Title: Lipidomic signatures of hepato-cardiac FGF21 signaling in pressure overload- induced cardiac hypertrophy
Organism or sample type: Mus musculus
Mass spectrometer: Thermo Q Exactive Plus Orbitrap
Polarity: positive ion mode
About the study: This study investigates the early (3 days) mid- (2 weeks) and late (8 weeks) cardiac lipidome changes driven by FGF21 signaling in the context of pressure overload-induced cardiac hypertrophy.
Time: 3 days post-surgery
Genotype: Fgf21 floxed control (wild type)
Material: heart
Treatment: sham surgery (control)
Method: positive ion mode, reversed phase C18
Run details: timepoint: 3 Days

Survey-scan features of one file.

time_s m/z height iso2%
480 448.2896 8.6e4 -
480 838.5400 8.0e4 -
480 165.0907 7.7e4 -
481 844.6182 1.8e5 -
481 226.1797 1.2e5 -
481 230.2474 9.4e4 -
481 302.3046 9.2e4 -
481 320.2060 7.8e4 -
481 425.4902 7.6e4 -
482 1209.7829 3.4e5 25
482 868.6539 1.7e5 -
482 864.6208 1.2e5 -
482 516.3313 1.2e5 -
482 388.2685 9.7e4 -
482 446.3104 8.9e4 -
482 432.2949 8.8e4 -
483 502.3154 1.6e5 -
483 781.5561 1.4e5 -
483 617.5499 1.3e5 -
483 418.2792 1.0e5 -
483 332.2061 9.0e4 -
483 831.4588 8.8e4 -
483 756.6361 8.8e4 -
483 840.5672 8.7e4 -
483 369.4277 7.6e4 -
483 244.1902 7.5e4 -
483 194.1173 4.9e5 -
483 880.6538 1.8e5 -
483 173.2010 1.3e5 -
483 180.1380 1.2e5 -
483 318.1904 1.2e5 -
483 406.2793 8.4e4 -
483 818.5077 8.2e4 -
483 195.1377 7.6e4 -
485 460.2682 1.2e5 -
485 474.2842 8.5e4 -
485 352.2322 7.7e4 -
485 591.5343 4.1e5 -
485 780.5749 1.9e5 -
485 153.1383 1.7e5 -
485 609.5239 1.1e5 -
485 346.2216 9.8e4 -
485 348.2372 8.9e4 -
485 328.1959 8.8e4 -
487 706.5407 7.2e5 13
487 772.5275 5.1e5 -
487 534.7234 2.2e5 -
487 162.0758 1.8e5 -
487 625.5190 1.5e5 -
487 486.3547 1.2e5 -
487 404.2636 1.1e5 -
487 837.6463 1.1e5 -
487 242.2837 1.1e5 -
487 1492.1079 1.0e5 -
487 815.5764 9.0e4 -
487 238.2273 8.8e4 -
488 333.3336 1.7e6 -
488 186.0578 5.4e5 -
488 788.5201 4.7e5 -
488 164.1431 4.5e5 -
488 800.6281 3.7e5 16
488 848.6137 3.7e5 -
488 754.5388 3.1e5 -
488 458.3753 2.8e5 32
488 239.1484 2.1e5 -
488 212.2117 2.0e5 -
488 344.2271 1.5e5 -
488 719.6054 1.5e5 -
488 805.6416 1.3e5 -
488 826.6440 1.3e5 -
488 424.3624 1.2e5 -
488 1484.1414 1.0e5 -
488 376.2322 9.5e4 -
488 362.2164 9.1e4 -
488 302.1954 8.5e4 -
490 169.1696 9.5e5 -
490 764.5573 5.6e5 -
490 424.4867 2.1e5 -
490 828.5513 1.2e5 -
490 222.1120 1.1e5 -
490 334.2215 7.8e4 -
490 258.2786 7.7e4 -
491 184.0731 7.9e5 -
491 632.5247 7.8e5 -
491 195.1224 1.5e5 -
491 172.1886 1.4e5 -
491 184.1805 1.4e5 -
491 214.2273 1.3e5 -
491 660.5564 1.1e5 -
491 364.2321 9.9e4 -
491 366.2479 9.6e4 -
491 378.2479 7.4e4 -
492 769.5576 3.1e5 -
492 853.6414 1.2e5 -
492 362.2528 9.0e4 -
492 402.2843 7.9e4 -
492 392.2635 7.5e4 -
493 656.5248 3.1e5 -
493 921.6681 2.5e5 -
493 879.6213 1.4e5 -
